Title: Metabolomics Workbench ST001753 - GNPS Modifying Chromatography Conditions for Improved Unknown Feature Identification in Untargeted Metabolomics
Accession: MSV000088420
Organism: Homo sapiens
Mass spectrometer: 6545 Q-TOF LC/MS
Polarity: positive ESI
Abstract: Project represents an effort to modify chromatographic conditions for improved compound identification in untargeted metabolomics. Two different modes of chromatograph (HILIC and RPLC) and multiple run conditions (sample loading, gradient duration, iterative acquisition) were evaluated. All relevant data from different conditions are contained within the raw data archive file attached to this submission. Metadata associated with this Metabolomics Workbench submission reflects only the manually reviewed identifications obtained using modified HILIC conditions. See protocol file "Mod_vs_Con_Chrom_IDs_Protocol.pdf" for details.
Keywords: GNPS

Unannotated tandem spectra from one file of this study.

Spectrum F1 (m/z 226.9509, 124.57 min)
51.9402 (7), 59.0484 (7), 69.0679 (7), 80.9502 (7), 90.9762 (100), 135.8668 (5), 137.0094 (11), 167.0152 (11)

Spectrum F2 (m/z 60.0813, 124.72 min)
43.0180 (5), 44.0501 (100), 45.0578 (38), 60.0812 (17)

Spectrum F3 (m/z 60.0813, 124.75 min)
44.0502 (100), 45.0580 (26), 60.0816 (21)

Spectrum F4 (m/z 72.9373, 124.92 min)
44.0499 (49), 45.0335 (7), 55.9346 (92), 58.0611 (5), 72.9369 (100)

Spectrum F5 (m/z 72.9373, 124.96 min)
42.0350 (18), 43.0193 (5), 44.0502 (98), 45.0525 (6), 55.9346 (87), 72.9373 (100)

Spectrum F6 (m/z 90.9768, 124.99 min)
41.0389 (14), 62.9648 (14), 63.0226 (24), 65.0381 (100)

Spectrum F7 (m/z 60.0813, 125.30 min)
43.0186 (7), 44.0500 (100), 45.0578 (21)

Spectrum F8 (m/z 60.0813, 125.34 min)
44.0502 (100), 45.0582 (25), 60.0804 (8)

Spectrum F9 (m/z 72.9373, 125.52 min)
42.0341 (26), 43.0191 (5), 44.0129 (10), 44.0495 (21), 55.9353 (96), 56.0504 (8), 70.0661 (9), 72.9368 (100)

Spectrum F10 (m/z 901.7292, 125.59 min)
46.0658 (10), 575.5020 (1), 597.4847 (1), 645.4852 (1), 901.7254 (100)

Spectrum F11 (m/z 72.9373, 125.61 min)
42.0341 (19), 43.0187 (12), 43.0357 (15), 44.0143 (4), 44.0499 (62), 55.9349 (95), 72.9375 (100)

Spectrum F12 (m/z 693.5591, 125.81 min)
46.0668 (1), 67.0519 (1), 69.0704 (1), 261.2495 (1), 325.2126 (13), 352.8965 (1), 369.3462 (1), 392.1929 (1), 489.8002 (1), 693.5562 (100)

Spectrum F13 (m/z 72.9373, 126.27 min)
42.0338 (22), 43.0178 (14), 44.0499 (24), 55.9350 (100), 72.9380 (58)

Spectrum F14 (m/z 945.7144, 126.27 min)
90.0922 (10), 625.5213 (4), 649.5209 (5), 877.7229 (100), 878.7273 (25)

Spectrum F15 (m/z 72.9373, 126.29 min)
43.0181 (13), 44.0502 (59), 44.9978 (3), 45.0519 (19), 55.9350 (47), 57.0578 (18), 72.9373 (100)

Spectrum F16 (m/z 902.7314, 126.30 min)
46.0657 (100), 47.0690 (7), 902.7255 (83)

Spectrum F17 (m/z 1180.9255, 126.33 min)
307.2965 (5), 361.2739 (21), 392.2899 (12), 484.2843 (9), 570.3904 (8), 611.5369 (17), 752.5585 (100), 753.5596 (9), 877.7156 (4), 1180.9238 (81)

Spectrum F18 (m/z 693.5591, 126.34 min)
64.9766 (1), 133.1035 (1), 325.2116 (15), 693.5558 (100)

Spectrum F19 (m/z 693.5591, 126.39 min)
95.0868 (2), 97.1004 (1), 151.1463 (1), 226.9469 (1), 257.2225 (1), 325.2134 (14), 329.2370 (1), 369.3465 (1), 690.9956 (1), 693.5570 (100)

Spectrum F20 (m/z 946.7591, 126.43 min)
90.0898 (6), 203.1768 (6), 287.2355 (7), 601.5173 (11), 625.5198 (24), 647.5007 (6), 878.7280 (100), 879.7314 (8), 929.7532 (8)

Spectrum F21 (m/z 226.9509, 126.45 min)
73.0389 (5), 90.9764 (100), 95.0837 (15), 122.9454 (5), 197.0279 (10), 208.9834 (11)

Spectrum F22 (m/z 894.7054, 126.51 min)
158.9594 (1), 264.2605 (1), 362.9262 (1), 520.8962 (1), 713.4855 (1), 894.7028 (100)

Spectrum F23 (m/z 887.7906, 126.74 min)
60.0831 (4), 226.9503 (4), 576.4932 (3), 600.5117 (5), 604.1285 (4), 607.5004 (3), 609.5383 (5), 627.5410 (2), 681.2825 (3), 887.7853 (100)

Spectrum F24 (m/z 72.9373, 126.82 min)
41.0399 (10), 42.0341 (6), 44.0500 (100), 45.0529 (7), 55.9346 (24), 71.0681 (5), 72.9372 (41)

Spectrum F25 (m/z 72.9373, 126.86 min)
43.0192 (11), 44.0500 (34), 46.0641 (4), 55.0554 (4), 55.9347 (73), 57.0553 (9), 72.9381 (100)

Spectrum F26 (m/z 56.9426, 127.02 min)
41.0383 (17), 42.0336 (4), 56.9417 (100)

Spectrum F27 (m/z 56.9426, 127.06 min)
41.0386 (25), 56.9403 (100)

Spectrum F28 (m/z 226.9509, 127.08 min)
70.9417 (4), 73.0402 (13), 74.9714 (11), 80.9487 (12), 90.9758 (100), 167.0171 (18)

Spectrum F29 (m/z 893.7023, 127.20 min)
186.8859 (1), 621.7956 (1), 893.6987 (100)

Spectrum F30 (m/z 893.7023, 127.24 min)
430.9043 (1), 441.8382 (1), 893.7003 (100)

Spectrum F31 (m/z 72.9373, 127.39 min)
42.0349 (12), 43.0378 (8), 44.0503 (100), 55.0560 (5), 55.9345 (39), 58.0651 (4), 72.9370 (64)

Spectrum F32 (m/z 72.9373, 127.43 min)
42.0348 (54), 42.9989 (5), 43.0420 (4), 44.0503 (87), 45.0338 (6), 45.0530 (24), 46.0661 (8), 55.9348 (94), 56.0489 (8), 72.9373 (100)

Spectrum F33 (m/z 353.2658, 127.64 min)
73.0392 (100), 73.0848 (49), 80.9489 (14), 90.9757 (83), 97.0990 (34), 155.0534 (34), 241.8844 (11), 309.1093 (31), 321.2064 (19), 353.2648 (57)

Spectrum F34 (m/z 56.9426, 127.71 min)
41.0376 (20), 56.9414 (100)

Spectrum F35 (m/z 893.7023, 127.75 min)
158.9629 (1), 580.5389 (1), 593.4525 (1), 594.5366 (1), 594.5602 (1), 603.5262 (1), 742.2415 (1), 893.6978 (100)

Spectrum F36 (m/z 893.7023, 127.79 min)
88.1127 (1), 275.1958 (1), 594.5441 (1), 745.7964 (1), 893.6982 (100)

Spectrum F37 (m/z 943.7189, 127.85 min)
88.1124 (1), 100.1105 (3), 140.0625 (1), 200.9502 (1), 440.8571 (1), 521.8310 (1), 524.8429 (1), 671.7450 (1), 876.6182 (1), 943.7124 (100)

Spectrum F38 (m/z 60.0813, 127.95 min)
43.0198 (11), 44.0502 (100), 45.0581 (43), 60.0811 (14)

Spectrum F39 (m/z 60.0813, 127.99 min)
44.0501 (100), 45.0579 (35), 60.0810 (10)

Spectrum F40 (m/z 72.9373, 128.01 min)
42.0350 (10), 43.0194 (7), 43.0408 (11), 44.0129 (6), 44.0496 (49), 44.9977 (4), 45.0531 (18), 55.9353 (76), 70.0655 (11), 72.9376 (100)

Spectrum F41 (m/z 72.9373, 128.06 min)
42.0346 (18), 44.0124 (3), 44.0504 (51), 44.1441 (2), 44.1720 (3), 55.9347 (45), 56.0492 (12), 57.0582 (7), 72.9375 (100)

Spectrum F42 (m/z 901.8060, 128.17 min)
46.0658 (100), 47.0680 (5)

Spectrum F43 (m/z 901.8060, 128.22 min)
46.0657 (100)

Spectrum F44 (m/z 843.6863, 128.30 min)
88.1153 (4), 429.0602 (3), 434.8477 (1), 701.5688 (1), 705.7479 (1), 775.5927 (1), 800.9131 (1), 811.0395 (1), 843.6801 (100)

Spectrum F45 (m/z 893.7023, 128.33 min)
88.1127 (1), 158.9648 (1), 430.9066 (1), 475.6843 (1), 543.8387 (2), 763.6646 (1), 853.3531 (1), 861.5021 (1), 871.5056 (1), 893.6983 (100)

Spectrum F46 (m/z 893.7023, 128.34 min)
95.0849 (2), 226.9481 (2), 357.9203 (2), 544.8768 (1), 579.5274 (1), 597.4988 (1), 804.5620 (1), 875.0951 (1), 877.4865 (1), 893.6971 (100)

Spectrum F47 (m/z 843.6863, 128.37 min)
64.9773 (2), 587.4255 (2), 780.1415 (1), 843.6823 (100)

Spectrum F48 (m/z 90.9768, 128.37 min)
45.0527 (86), 62.9834 (100), 63.0058 (7), 65.0398 (65)

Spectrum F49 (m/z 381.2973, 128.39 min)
90.9757 (47), 97.0985 (17), 107.0835 (14), 161.0892 (18), 175.1110 (19), 234.9230 (16), 247.1446 (14), 281.0402 (14), 305.7796 (24), 381.2970 (100)

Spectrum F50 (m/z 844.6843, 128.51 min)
40.9625 (1), 85.1004 (2), 226.9487 (1), 526.9086 (2), 573.8903 (1), 670.7663 (1), 730.7942 (1), 776.9329 (1), 798.4875 (1), 844.6843 (100)

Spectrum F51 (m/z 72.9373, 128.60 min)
44.0495 (78), 55.9352 (100), 72.9368 (82)

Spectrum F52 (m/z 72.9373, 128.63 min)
42.0338 (24), 43.0172 (6), 44.0134 (7), 44.0502 (90), 53.0393 (8), 55.0184 (13), 55.9349 (100), 56.0493 (14), 58.0280 (13), 72.9372 (93)

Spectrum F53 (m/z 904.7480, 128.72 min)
83.0856 (4), 100.1117 (100), 904.7434 (96)

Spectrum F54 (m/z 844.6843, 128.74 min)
356.8489 (1), 378.8900 (2), 416.8718 (1), 504.8665 (1), 576.5093 (3), 588.4854 (1), 641.1348 (3), 702.8503 (1), 828.7448 (1), 844.6858 (100)

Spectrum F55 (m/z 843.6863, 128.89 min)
153.1647 (2), 226.9506 (1), 227.9550 (1), 275.1902 (1), 431.9084 (1), 497.3828 (1), 601.5068 (1), 635.7728 (1), 793.4678 (1), 843.6838 (100)

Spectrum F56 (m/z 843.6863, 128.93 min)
151.0575 (3), 226.9426 (1), 387.2899 (2), 445.8949 (1), 471.2288 (1), 496.3831 (1), 565.5057 (2), 587.4905 (1), 770.2520 (1), 843.6828 (100)

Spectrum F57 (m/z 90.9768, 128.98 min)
41.0395 (13), 63.0240 (16), 65.0391 (100), 72.9363 (15)

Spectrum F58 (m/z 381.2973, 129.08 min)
85.0640 (13), 90.9765 (23), 107.0833 (23), 111.0409 (18), 161.0946 (21), 173.0945 (25), 249.1718 (19), 316.8425 (13), 332.2122 (12), 381.2937 (100)

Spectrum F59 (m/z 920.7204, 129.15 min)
40.9613 (2), 74.0958 (3), 120.0984 (2), 226.9502 (2), 269.9455 (2), 287.0028 (1), 352.8979 (2), 512.8353 (2), 648.7228 (1), 920.7184 (100)

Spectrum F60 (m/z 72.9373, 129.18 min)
42.0336 (5), 44.0502 (56), 55.9350 (93), 57.0577 (8), 72.9374 (100)
